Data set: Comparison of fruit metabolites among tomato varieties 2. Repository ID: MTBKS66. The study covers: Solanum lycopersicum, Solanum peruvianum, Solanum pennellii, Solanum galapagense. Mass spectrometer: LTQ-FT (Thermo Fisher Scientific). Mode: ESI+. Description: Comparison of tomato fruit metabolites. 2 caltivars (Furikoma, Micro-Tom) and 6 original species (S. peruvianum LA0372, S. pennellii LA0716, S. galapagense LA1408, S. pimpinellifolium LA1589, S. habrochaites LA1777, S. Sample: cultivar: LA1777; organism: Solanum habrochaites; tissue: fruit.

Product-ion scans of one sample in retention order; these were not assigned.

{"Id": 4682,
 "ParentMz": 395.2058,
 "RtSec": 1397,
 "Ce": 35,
 "mzs": [113.8725, 147.0699, 170.9695, 177.2201, 184.9742, 187.0996, 205.0969, 225.0338, 226.9145, 232.2049, 249.1137, 262.1482, 262.8900, 266.1524, 280.1049, 295.2714, 309.2795, 312.9625, 315.8123, 325.0927, 333.0978, 335.2833, 341.1079, 349.1277, 351.1497, 359.3860, 363.3011, 367.2588, 368.2824, 377.1046, 378.1728],
 "intensities": [97, 191, 330, 37, 177, 490, 301, 91, 314, 254, 68, 377, 207, 236, 155, 254, 103, 221, 116, 189, 183, 897, 132, 90, 241, 869, 790, 610, 388, 999, 280]}

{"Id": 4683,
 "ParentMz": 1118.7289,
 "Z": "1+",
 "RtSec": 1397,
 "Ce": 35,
 "mzs": [569.4158, 601.0177, 682.2540, 859.7095, 956.2684, 1037.4313, 1044.6866, 1047.2231, 1060.4286, 1074.4805, 1088.3110, 1100.5656],
 "intensities": [161, 228, 156, 62, 151, 255, 62, 116, 180, 91, 999, 125]}

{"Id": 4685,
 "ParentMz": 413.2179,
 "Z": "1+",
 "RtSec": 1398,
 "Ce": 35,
 "mzs": [149.1607, 203.2345, 209.0889, 226.1997, 237.1948, 251.2389, 272.8079, 279.2248, 293.1001, 303.2735, 309.1524, 317.3452, 323.0372, 325.2215, 337.3765, 344.0878, 344.8605, 352.2452, 364.0631, 367.1452, 382.3946, 386.3262, 395.1400, 396.4147, 397.3029, 401.1404, 401.9951],
 "intensities": [165, 92, 208, 240, 243, 279, 58, 281, 92, 203, 154, 126, 496, 326, 114, 693, 478, 341, 72, 635, 812, 243, 999, 84, 142, 49, 165]}

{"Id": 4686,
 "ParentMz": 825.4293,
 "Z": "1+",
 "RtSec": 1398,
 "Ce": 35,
 "mzs": [301.3329, 338.8008, 354.3410, 415.2743, 501.2972, 512.1288, 546.9583, 573.3314, 589.0067, 618.3483, 627.1381, 652.3028, 656.4662, 663.3645, 694.4037, 708.2214, 727.4631, 739.1558, 743.5430, 750.0971, 751.0788, 763.6859, 769.5706, 776.9229, 785.5291, 807.3870, 808.4218],
 "intensities": [544, 189, 105, 311, 378, 169, 337, 157, 964, 667, 432, 143, 572, 180, 519, 547, 220, 304, 126, 999, 425, 240, 104, 218, 293, 849, 500]}

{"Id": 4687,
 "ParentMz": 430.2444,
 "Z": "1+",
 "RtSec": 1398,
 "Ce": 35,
 "mzs": [159.1348, 167.1631, 187.1422, 205.2096, 215.1006, 233.1267, 268.0793, 394.6794],
 "intensities": [78, 22, 227, 74, 59, 999, 63, 280]}

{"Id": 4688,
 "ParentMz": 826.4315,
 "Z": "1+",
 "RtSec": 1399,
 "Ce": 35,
 "mzs": [407.0683, 413.1284, 435.1275, 456.3188, 484.2490, 519.5314, 639.9826, 664.1771, 665.8994, 674.4858, 681.4420, 685.5986, 687.3224, 696.0141, 697.1834, 735.4481, 737.7598, 744.2880, 745.0132, 751.9507, 752.7006, 761.0693, 762.4753, 763.8238, 767.7234, 769.7411, 780.5646, 785.8547, 788.0512, 794.2342, 795.0009, 802.4741, 803.9457, 808.5378, 809.3602, 810.8064],
 "intensities": [63, 84, 119, 80, 310, 83, 150, 93, 77, 95, 177, 155, 222, 523, 256, 67, 221, 111, 262, 495, 999, 146, 84, 76, 123, 127, 77, 686, 118, 342, 190, 149, 271, 122, 277, 323]}

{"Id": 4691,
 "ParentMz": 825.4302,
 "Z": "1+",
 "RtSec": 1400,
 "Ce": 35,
 "mzs": [399.3419, 500.2896, 501.9485, 538.3411, 550.0427, 559.2435, 577.0374, 577.7384, 588.9715, 592.0972, 645.5557, 652.2237, 655.1450, 673.3643, 692.1032, 717.7875, 742.3843, 751.8627, 764.2791, 771.2248, 781.2557, 793.9224, 807.3880, 808.2295, 810.8621],
 "intensities": [189, 309, 66, 619, 103, 171, 94, 100, 273, 515, 176, 128, 83, 139, 243, 257, 465, 243, 116, 396, 243, 465, 479, 999, 813]}

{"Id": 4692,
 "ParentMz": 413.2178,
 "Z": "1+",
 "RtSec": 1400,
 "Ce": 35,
 "mzs": [171.0880, 177.1590, 178.1919, 224.9530, 232.8128, 239.2056, 246.7868, 251.3071, 252.0942, 258.7387, 316.7018, 323.1270, 325.1762, 327.0897, 340.0217, 344.2083, 344.8520, 377.2668, 379.0620, 381.2792, 382.3801, 395.4740, 403.9288],
 "intensities": [157, 54, 115, 68, 46, 80, 107, 163, 28, 210, 408, 111, 32, 109, 71, 63, 785, 202, 147, 999, 289, 853, 216]}

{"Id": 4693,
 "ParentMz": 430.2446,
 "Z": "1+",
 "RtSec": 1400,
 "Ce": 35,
 "mzs": [145.1180, 187.2135, 205.2046, 215.1353, 233.1266, 249.9862, 268.1278, 393.8159, 394.7296],
 "intensities": [25, 229, 62, 58, 999, 22, 59, 63, 279]}

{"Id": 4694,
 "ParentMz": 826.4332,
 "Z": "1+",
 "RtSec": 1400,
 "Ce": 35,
 "mzs": [289.9546, 373.3804, 383.3653, 481.1949, 494.5505, 500.0800, 572.1059, 595.9001, 634.0730, 649.0344, 666.3576, 679.4898, 681.9255, 685.8998, 687.7615, 695.6713, 696.3925, 727.6313, 729.2685, 738.4585, 739.1004, 744.0580, 744.8776, 752.4503, 753.0601, 760.0681, 762.9860, 777.8671, 779.2951, 785.7472, 794.2571, 794.8893, 800.7817, 804.2176, 808.6249, 809.5408],
 "intensities": [75, 263, 75, 137, 102, 78, 129, 228, 105, 99, 170, 76, 241, 112, 341, 792, 195, 147, 135, 88, 182, 999, 351, 833, 477, 185, 81, 151, 77, 335, 683, 305, 259, 196, 377, 89]}

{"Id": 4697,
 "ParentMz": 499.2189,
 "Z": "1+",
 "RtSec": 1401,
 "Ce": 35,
 "mzs": [159.1507, 161.1403, 163.0680, 173.1667, 177.2300, 187.2269, 205.2279, 213.1566, 215.0978, 231.1720, 233.1763, 249.0839, 250.9846, 292.8448, 300.1106, 323.2529, 377.0736, 417.2495, 435.2235, 444.9949, 453.2784, 463.0973, 480.9338, 481.5754],
 "intensities": [60, 28, 22, 52, 136, 148, 149, 39, 36, 115, 715, 229, 999, 24, 39, 22, 37, 24, 25, 126, 37, 506, 559, 85]}

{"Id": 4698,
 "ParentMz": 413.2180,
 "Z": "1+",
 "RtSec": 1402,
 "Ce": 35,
 "mzs": [122.0109, 152.1254, 214.1630, 218.0339, 227.1541, 229.1907, 252.2751, 269.2490, 293.2537, 301.2767, 309.0464, 317.2192, 319.0463, 321.1849, 345.1563, 357.4014, 367.2207, 381.3013, 382.3618, 394.2132, 395.1801, 396.2672, 398.3178, 403.2950, 404.7607],
 "intensities": [63, 62, 76, 49, 50, 99, 108, 77, 70, 255, 141, 635, 105, 34, 799, 134, 241, 959, 999, 205, 366, 190, 118, 156, 203]}

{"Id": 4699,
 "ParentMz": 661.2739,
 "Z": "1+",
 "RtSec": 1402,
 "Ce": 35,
 "mzs": [232.9510, 252.0822, 283.0715, 321.0619, 339.9598, 376.1437, 377.0528, 396.3223, 404.0057, 438.3034, 455.3133, 462.1567, 463.4687, 479.0146, 483.7342, 499.5097, 503.5114, 542.1225, 547.1705, 559.0753, 573.1600, 586.2425, 606.7682, 609.3738, 616.3247, 624.8682, 629.1446, 630.3376, 642.9510, 643.6757, 644.2787, 646.2853],
 "intensities": [205, 63, 184, 152, 93, 411, 154, 42, 145, 113, 228, 134, 135, 209, 194, 94, 999, 399, 239, 219, 278, 62, 67, 248, 490, 57, 177, 216, 704, 453, 245, 158]}

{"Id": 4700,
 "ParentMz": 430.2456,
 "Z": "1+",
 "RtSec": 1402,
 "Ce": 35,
 "mzs": [144.9906, 156.8242, 183.9913, 186.1909, 187.0332, 216.0638, 219.1015, 233.1416, 237.1734, 243.2850, 250.2944, 255.1640, 268.2830, 289.1155, 328.2981, 336.9018, 338.4134, 340.9757, 352.1225, 355.2797, 360.3706, 373.3807, 388.4170, 392.9946, 394.9175, 411.1518, 412.4452, 415.2323],
 "intensities": [66, 22, 43, 37, 68, 56, 30, 999, 22, 42, 30, 40, 84, 134, 74, 81, 41, 123, 44, 73, 47, 46, 37, 33, 79, 222, 185, 28]}

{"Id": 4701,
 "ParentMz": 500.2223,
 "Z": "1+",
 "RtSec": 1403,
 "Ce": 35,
 "mzs": [146.1074, 156.0231, 158.8086, 163.0754, 174.0831, 178.2261, 187.1639, 188.0444, 206.1486, 213.1483, 216.1063, 232.9895, 234.2980, 240.1551, 241.7642, 246.1010, 248.9663, 249.9413, 250.9856, 252.0476, 254.0964, 300.0375, 317.8789, 352.3226, 377.3411, 384.4392, 400.4625, 413.0982, 416.3138, 443.4559, 454.3471, 459.0506, 464.2070, 468.3306, 472.5736, 482.2890],
 "intensities": [66, 57, 138, 67, 780, 50, 197, 160, 124, 66, 117, 524, 310, 40, 65, 74, 406, 123, 218, 999, 48, 133, 493, 85, 115, 255, 69, 125, 89, 57, 110, 190, 384, 75, 78, 555]}

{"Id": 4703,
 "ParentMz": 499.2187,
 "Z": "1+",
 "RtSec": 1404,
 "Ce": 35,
 "mzs": [145.0189, 159.0360, 187.1393, 213.0293, 214.2149, 231.1615, 233.1874, 249.0790, 250.9918, 307.0974, 319.1253, 337.2937, 341.1725, 371.0467, 377.1769, 416.9694, 434.1426, 444.9161, 453.1420, 463.1439, 480.9476, 482.3380],
 "intensities": [42, 23, 125, 22, 27, 155, 999, 222, 892, 24, 46, 42, 33, 23, 41, 35, 32, 130, 27, 605, 673, 52]}

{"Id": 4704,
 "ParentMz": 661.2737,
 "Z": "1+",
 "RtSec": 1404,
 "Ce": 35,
 "mzs": [208.0426, 225.1273, 307.1176, 335.2156, 341.1648, 356.9980, 359.2947, 393.0201, 394.9080, 405.3192, 437.1199, 445.6590, 462.3733, 479.1758, 481.7394, 499.1850, 504.2751, 517.0880, 522.3420, 573.1884, 589.4490, 615.6351, 616.3376, 625.1424, 633.6727, 641.2228, 642.8224, 643.6564, 645.7944],
 "intensities": [216, 58, 50, 122, 58, 81, 57, 252, 139, 212, 51, 69, 152, 135, 90, 140, 557, 70, 113, 272, 270, 80, 206, 999, 155, 119, 899, 756, 92]}

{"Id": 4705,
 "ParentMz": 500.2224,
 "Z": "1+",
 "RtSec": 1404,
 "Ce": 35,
 "mzs": [156.1409, 174.0333, 187.9597, 224.9839, 231.1523, 232.1293, 233.1147, 234.1781, 249.0712, 250.9092, 252.1340, 260.2932, 272.1217, 280.9469, 300.0236, 308.1426, 318.2585, 338.1848, 358.2590, 360.2391, 371.3695, 376.7227, 378.0195, 380.0738, 409.9408, 429.1511, 430.0630, 435.9991, 441.4332, 445.3923, 454.2445, 461.3641, 464.0826, 474.8178, 482.1684, 484.7799],
 "intensities": [65, 167, 76, 40, 316, 122, 421, 415, 92, 376, 288, 36, 76, 47, 176, 54, 248, 103, 33, 30, 68, 51, 140, 46, 165, 46, 67, 45, 63, 55, 58, 47, 514, 123, 999, 145]}

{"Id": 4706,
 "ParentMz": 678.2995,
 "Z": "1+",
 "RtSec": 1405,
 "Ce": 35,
 "mzs": [205.0989, 212.9533, 215.2407, 231.1421, 233.1586, 249.0763, 251.0417, 341.1686, 359.1658, 377.0394, 392.9423, 399.1905, 417.1656, 419.3756, 427.1223, 435.1926, 444.3145, 445.1717, 453.1243, 462.4966, 463.1578, 479.9963, 480.9877, 498.7065, 625.0445, 642.2260, 642.9698],
 "intensities": [31, 47, 77, 123, 999, 49, 63, 55, 37, 58, 23, 39, 54, 76, 75, 74, 88, 334, 39, 76, 507, 28, 354, 85, 49, 22, 40]}

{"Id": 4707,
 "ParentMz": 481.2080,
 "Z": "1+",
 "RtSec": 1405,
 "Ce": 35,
 "mzs": [159.1601, 161.1338, 173.2071, 187.1387, 197.2472, 205.1291, 207.1265, 213.1878, 215.2525, 231.0885, 233.2372, 249.2577, 251.1122, 261.1005, 341.1565, 358.9331, 377.1814, 417.2147, 419.1086, 426.9951, 435.2347, 437.2838, 445.2497, 463.0396],
 "intensities": [75, 24, 39, 213, 22, 144, 22, 27, 104, 80, 535, 37, 75, 98, 56, 82, 52, 42, 350, 32, 97, 35, 140, 999]}

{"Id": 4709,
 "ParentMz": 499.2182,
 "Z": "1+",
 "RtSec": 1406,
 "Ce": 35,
 "mzs": [159.1117, 205.2483, 231.0682, 233.0903, 248.9813, 250.9685, 306.1229, 307.1158, 325.2678, 335.1896, 341.2914, 377.0433, 411.3031, 421.1665, 444.7289, 453.2717, 455.4581, 463.0630, 480.4591, 481.1120, 482.2553],
 "intensities": [68, 106, 231, 766, 404, 999, 24, 118, 38, 28, 23, 87, 22, 26, 112, 28, 33, 512, 258, 847, 43]}

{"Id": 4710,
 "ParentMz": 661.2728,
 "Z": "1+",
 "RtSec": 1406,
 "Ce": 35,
 "mzs": [217.1536, 232.9375, 335.2777, 384.2574, 393.2310, 405.4359, 413.4893, 449.3559, 454.9914, 460.9521, 468.2675, 480.5614, 488.2886, 499.7787, 504.4982, 508.3671, 559.3822, 564.3214, 580.3194, 581.4265, 597.1043, 601.3990, 617.4846, 625.2109, 628.8657, 641.3054, 643.1334, 644.1015, 655.3265],
 "intensities": [73, 27, 132, 39, 51, 108, 84, 44, 42, 112, 78, 72, 45, 29, 148, 31, 172, 53, 178, 52, 71, 44, 72, 91, 67, 38, 999, 199, 45]}

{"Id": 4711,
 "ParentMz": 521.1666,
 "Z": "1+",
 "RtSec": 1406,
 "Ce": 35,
 "mzs": [177.1842, 195.0432, 233.0775, 245.0378, 249.1024, 265.3133, 273.1533, 279.2293, 288.9587, 291.2478, 303.3085, 320.7762, 324.1918, 339.2073, 341.0373, 347.1810, 350.1499, 359.2055, 366.3719, 391.0944, 397.1298, 431.0807, 440.2073, 440.9268, 444.7138, 445.3340, 447.1660, 467.2145, 474.2258, 475.2945, 477.4194, 485.4583, 492.9929, 496.9719, 502.5236, 503.2850],
 "intensities": [999, 154, 81, 44, 179, 69, 202, 111, 191, 80, 157, 106, 104, 592, 329, 59, 179, 111, 48, 117, 65, 199, 132, 57, 58, 68, 45, 78, 49, 130, 61, 41, 57, 73, 450, 470]}

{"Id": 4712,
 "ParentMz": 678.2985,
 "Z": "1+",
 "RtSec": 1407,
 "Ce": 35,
 "mzs": [205.2433, 212.9461, 215.1877, 231.0525, 233.0768, 248.8395, 251.0743, 277.3113, 295.0203, 323.1946, 336.9549, 341.1915, 359.1562, 377.2983, 398.9427, 417.1403, 419.0955, 427.2515, 434.9456, 445.2222, 453.1295, 463.0583, 479.7248, 480.9896, 498.8461, 516.1274, 589.0156, 624.9426, 642.2364, 643.1119, 660.1482],
 "intensities": [39, 24, 103, 71, 999, 88, 59, 21, 38, 40, 21, 98, 59, 34, 37, 26, 77, 64, 113, 342, 64, 732, 28, 425, 171, 30, 28, 81, 24, 35, 50]}

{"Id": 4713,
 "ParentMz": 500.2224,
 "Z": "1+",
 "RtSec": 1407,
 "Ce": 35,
 "mzs": [160.2001, 174.1180, 217.2783, 226.9248, 231.1939, 232.2196, 234.2083, 241.1709, 249.8733, 250.9352, 252.1899, 300.1326, 307.1805, 318.0077, 335.3442, 356.1459, 358.3927, 363.1780, 363.8102, 369.3949, 378.2877, 383.4386, 412.2415, 417.7533, 424.2081, 436.2543, 454.1037, 458.7953, 460.2599, 464.0851, 465.4894, 468.2632, 481.9947, 483.0765, 485.1888, 490.7472],
 "intensities": [153, 270, 172, 75, 182, 125, 279, 69, 82, 349, 297, 381, 90, 346, 179, 78, 65, 100, 76, 123, 116, 73, 246, 75, 80, 62, 156, 161, 76, 593, 135, 96, 999, 96, 194, 144]}

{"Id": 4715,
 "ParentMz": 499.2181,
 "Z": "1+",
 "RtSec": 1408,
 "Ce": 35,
 "mzs": [161.1850, 167.0436, 177.1972, 205.2351, 207.1283, 231.0943, 233.0367, 248.8509, 251.0357, 269.0385, 285.0489, 311.2648, 317.1385, 336.8561, 341.2417, 359.3019, 365.4385, 370.1311, 377.0513, 398.8758, 402.6920, 409.2320, 428.1373, 428.9917, 435.0967, 437.2702, 444.9048, 448.8764, 453.2198, 461.6913, 463.0549, 469.1661, 479.0532, 480.3707, 481.0780, 490.4085],
 "intensities": [48, 50, 160, 259, 38, 68, 999, 155, 972, 47, 36, 35, 100, 64, 86, 46, 40, 48, 39, 47, 44, 45, 43, 49, 96, 67, 166, 101, 75, 116, 686, 88, 86, 216, 902, 68]}

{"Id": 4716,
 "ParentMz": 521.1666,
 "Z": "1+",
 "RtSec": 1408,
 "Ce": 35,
 "mzs": [159.0450, 161.2051, 177.1266, 184.1687, 195.1318, 243.2234, 249.1037, 273.0909, 303.1207, 324.2739, 334.9630, 338.9810, 341.0903, 350.2114, 359.2006, 363.2457, 381.1924, 388.1571, 397.4226, 408.0063, 423.3967, 430.0260, 431.1406, 435.2610, 442.7095, 443.7092, 446.7528, 455.2873, 467.2086, 475.0636, 477.1608, 479.8482, 485.1379, 497.1571, 502.8765, 512.2557],
 "intensities": [36, 44, 999, 41, 187, 38, 38, 619, 195, 61, 42, 647, 51, 198, 324, 46, 75, 50, 49, 52, 51, 82, 32, 72, 65, 47, 62, 50, 87, 113, 287, 37, 150, 34, 745, 297]}

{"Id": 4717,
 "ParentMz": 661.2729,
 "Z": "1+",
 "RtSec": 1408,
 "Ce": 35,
 "mzs": [251.1102, 264.0276, 276.8566, 293.8619, 323.2549, 331.1077, 339.1137, 390.1408, 392.2986, 403.2254, 410.4453, 413.2520, 425.1448, 469.1665, 470.0367, 480.1230, 481.1490, 527.5181, 532.2260, 541.1168, 563.0031, 573.1999, 586.1438, 611.3920, 617.5479, 629.0627, 639.7592, 642.9980, 643.6071, 644.4569],
 "intensities": [147, 209, 215, 217, 200, 243, 197, 215, 210, 250, 129, 52, 284, 546, 99, 114, 999, 333, 185, 74, 123, 434, 258, 292, 258, 384, 597, 855, 397, 489]}

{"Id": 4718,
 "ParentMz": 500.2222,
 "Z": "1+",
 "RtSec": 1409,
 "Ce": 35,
 "mzs": [154.1737, 156.1207, 174.0983, 187.2307, 189.1577, 207.2571, 213.1352, 249.1956, 250.2636, 251.2415, 252.0092, 286.0609, 300.2087, 308.1814, 318.0689, 319.1071, 320.0664, 325.3230, 333.3431, 337.0494, 338.2468, 364.2426, 378.8111, 383.3460, 394.3160, 412.4967, 413.1275, 422.4447, 425.4543, 431.2258, 456.1391, 457.3321, 464.5680, 468.4620, 482.1534, 483.4727],
 "intensities": [159, 46, 101, 40, 57, 41, 46, 59, 82, 125, 340, 61, 43, 83, 91, 72, 97, 92, 34, 203, 41, 88, 51, 94, 66, 174, 54, 137, 33, 86, 81, 41, 46, 118, 999, 176]}

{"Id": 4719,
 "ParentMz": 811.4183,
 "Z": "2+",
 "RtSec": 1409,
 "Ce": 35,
 "mzs": [308.1613, 439.2079, 456.1487, 666.1802, 666.9603, 671.5753, 680.2330, 681.0327, 722.8411, 723.4800, 728.0793, 736.7619, 737.4037, 788.3144, 788.9682, 793.2891, 794.0740, 802.0837, 994.4654, 995.4810, 1065.3861, 1066.4866, 1067.5271, 1164.5914, 1165.4940, 1166.5680, 1221.5398, 1222.5194, 1223.5010, 1359.7042],
 "intensities": [29, 20, 23, 147, 51, 30, 605, 164, 113, 58, 92, 999, 434, 221, 98, 32, 107, 52, 32, 42, 49, 96, 32, 83, 209, 95, 43, 104, 24, 29]}

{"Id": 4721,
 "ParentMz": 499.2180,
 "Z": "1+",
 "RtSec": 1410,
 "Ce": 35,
 "mzs": [158.9877, 162.8071, 205.2419, 213.1355, 225.1918, 231.0470, 233.2388, 251.1833, 274.9941, 293.1556, 297.2279, 304.2234, 307.1348, 325.1504, 333.1944, 342.0128, 355.2265, 358.2555, 359.0506, 377.2219, 401.2323, 409.0187, 438.9485, 440.1729, 445.3734, 455.4858, 461.2307, 462.9692, 468.2502, 476.4190, 477.1147, 480.6684, 481.2941, 482.2759, 483.3157, 487.0522],
 "intensities": [35, 36, 231, 31, 38, 183, 284, 999, 45, 39, 31, 34, 30, 53, 37, 44, 32, 40, 23, 64, 53, 70, 24, 25, 119, 37, 80, 177, 29, 62, 81, 209, 286, 52, 50, 99]}

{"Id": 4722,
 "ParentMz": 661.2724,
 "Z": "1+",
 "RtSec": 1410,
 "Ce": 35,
 "mzs": [229.0011, 255.0611, 329.2514, 425.2873, 469.2961, 471.2835, 480.8844, 484.2739, 489.1221, 494.8040, 549.1266, 552.3155, 569.2589, 571.4062, 595.6536, 597.1262, 614.2270, 624.6439, 629.3249, 643.2029, 643.8343, 644.7347, 645.4708],
 "intensities": [122, 48, 111, 70, 61, 345, 421, 49, 44, 204, 77, 930, 69, 297, 270, 700, 189, 178, 250, 999, 248, 105, 78]}

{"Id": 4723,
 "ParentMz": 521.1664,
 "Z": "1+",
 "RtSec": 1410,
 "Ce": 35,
 "mzs": [153.1257, 177.1801, 179.0867, 187.2198, 200.1630, 233.0079, 273.1723, 279.2268, 293.1901, 303.0083, 313.7284, 315.2963, 319.3333, 321.1110, 329.0662, 338.9759, 350.2950, 359.3690, 365.3409, 366.9771, 379.1005, 380.9191, 390.4442, 399.2135, 423.1505, 424.8956, 440.2286, 440.9846, 450.3842, 479.8951, 485.0986, 491.7814, 499.2930, 502.4258, 503.3341, 504.1589],
 "intensities": [178, 899, 69, 98, 62, 98, 999, 90, 106, 173, 82, 93, 72, 113, 118, 656, 196, 119, 57, 72, 67, 71, 111, 60, 139, 66, 75, 53, 53, 59, 260, 77, 92, 210, 689, 69]}

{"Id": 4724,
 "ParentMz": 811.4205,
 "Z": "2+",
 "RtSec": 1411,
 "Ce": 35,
 "mzs": [308.2687, 456.1718, 666.2360, 666.9561, 680.3405, 681.4326, 722.8137, 723.5497, 727.8812, 728.4863, 736.7931, 737.4127, 738.0761, 788.3015, 789.0422, 793.7599, 801.8237, 994.4160, 995.4376, 1065.3955, 1066.3486, 1067.4075, 1164.5054, 1165.4720, 1166.5852, 1222.5825, 1223.5928],
 "intensities": [30, 21, 140, 50, 645, 45, 152, 41, 48, 26, 999, 319, 40, 177, 83, 90, 25, 25, 56, 58, 86, 22, 75, 236, 74, 72, 31]}

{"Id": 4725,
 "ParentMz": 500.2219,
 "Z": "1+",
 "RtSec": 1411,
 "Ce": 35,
 "mzs": [145.1819, 176.9662, 205.2101, 233.9875, 253.2977, 268.2191, 278.3368, 300.7252, 306.0309, 308.1830, 320.1303, 326.2646, 337.3239, 338.6921, 351.0230, 365.2625, 380.3373, 383.3661, 399.1444, 412.4136, 413.1575, 417.9956, 439.1382, 454.1265, 456.4011, 462.7723, 463.5658, 469.4034, 471.3592, 472.7751, 477.5141, 482.1716, 483.0183, 484.0585],
 "intensities": [132, 81, 35, 78, 212, 56, 36, 68, 172, 113, 220, 271, 74, 274, 159, 306, 299, 90, 229, 749, 95, 133, 87, 130, 134, 179, 68, 188, 220, 106, 158, 999, 364, 94]}

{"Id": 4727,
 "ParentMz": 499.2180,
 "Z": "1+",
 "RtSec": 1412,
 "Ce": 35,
 "mzs": [156.1017, 187.1549, 212.9640, 221.0362, 223.1037, 231.1240, 233.2421, 251.0782, 273.3245, 315.1683, 319.3670, 323.0099, 325.2557, 337.1752, 338.1312, 353.2825, 377.2426, 378.7537, 409.2801, 412.9828, 420.2827, 427.0584, 428.1766, 435.3377, 439.0996, 440.3574, 453.2143, 455.2914, 463.2359, 472.3673, 474.1851, 476.3123, 477.8611, 481.2270, 482.2029, 490.0579],
 "intensities": [28, 190, 74, 95, 139, 142, 338, 581, 32, 35, 79, 54, 50, 90, 124, 94, 63, 32, 68, 34, 88, 34, 249, 70, 126, 42, 130, 40, 181, 62, 56, 187, 104, 999, 175, 217]}

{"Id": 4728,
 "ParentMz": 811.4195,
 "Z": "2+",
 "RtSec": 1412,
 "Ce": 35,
 "mzs": [308.2023, 666.1945, 666.9511, 680.2409, 680.9989, 722.9614, 727.9584, 736.8040, 737.5759, 788.2576, 789.0020, 793.6259, 794.4742, 802.2368, 994.5545, 1065.5190, 1066.5159, 1067.5503, 1164.5243, 1165.5526, 1166.5293, 1221.5059, 1222.5266, 1223.4580],
 "intensities": [27, 108, 20, 460, 139, 135, 43, 999, 242, 131, 75, 87, 29, 32, 22, 43, 70, 21, 65, 171, 54, 20, 66, 30]}

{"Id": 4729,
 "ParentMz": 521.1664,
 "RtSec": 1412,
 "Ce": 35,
 "mzs": [170.9640, 176.9894, 179.0669, 184.1328, 195.1342, 223.2417, 273.0969, 273.7023, 275.2043, 278.8367, 293.1168, 297.2972, 303.1220, 307.2325, 315.1084, 326.7665, 338.9378, 347.0303, 350.1757, 358.8419, 365.1436, 381.1334, 398.2823, 401.3049, 431.3509, 435.3672, 439.6902, 449.8691, 474.3718, 475.3492, 476.1459, 477.1380, 485.2579, 488.1923, 502.9214, 504.0863],
 "intensities": [36, 503, 31, 39, 78, 31, 999, 41, 56, 49, 36, 111, 118, 66, 152, 59, 217, 45, 44, 65, 28, 95, 80, 35, 84, 36, 47, 29, 85, 48, 31, 50, 92, 46, 286, 166]}

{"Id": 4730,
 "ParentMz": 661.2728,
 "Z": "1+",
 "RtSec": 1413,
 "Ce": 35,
 "mzs": [233.0378, 265.0394, 280.8055, 289.1570, 293.0844, 297.3315, 301.2811, 330.7085, 356.1024, 373.0511, 425.1891, 427.0368, 430.3977, 441.3577, 453.3256, 460.8907, 481.0897, 489.5709, 499.3647, 503.2453, 504.3215, 506.2188, 526.2222, 545.3185, 564.5554, 572.5115, 601.0917, 605.0164, 614.8412, 616.2883, 625.3939, 629.0629, 633.3229, 642.8426],
 "intensities": [33, 69, 72, 45, 153, 80, 69, 164, 81, 106, 138, 86, 77, 259, 71, 129, 128, 84, 37, 364, 333, 102, 293, 133, 74, 190, 250, 147, 81, 42, 215, 197, 93, 999]}

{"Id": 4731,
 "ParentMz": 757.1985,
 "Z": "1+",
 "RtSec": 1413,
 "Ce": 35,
 "mzs": [245.0930, 255.2070, 260.0011, 273.1757, 287.2280, 291.1390, 308.8947, 329.1381, 365.2919, 387.1730, 413.2630, 433.1619, 465.3333, 473.0195, 491.2515, 513.2183, 558.6038, 562.5490, 580.0744, 585.9179, 594.3203, 595.2366, 613.2497, 658.4486, 667.1337, 673.1413, 675.2947, 682.3005, 702.9731, 713.0314, 720.7589, 725.2822, 738.3038, 739.2131, 740.3764, 741.0567],
 "intensities": [126, 105, 27, 43, 999, 497, 267, 50, 167, 73, 45, 127, 26, 59, 172, 34, 134, 38, 222, 129, 174, 102, 115, 146, 147, 124, 122, 74, 165, 129, 35, 66, 264, 307, 54, 68]}
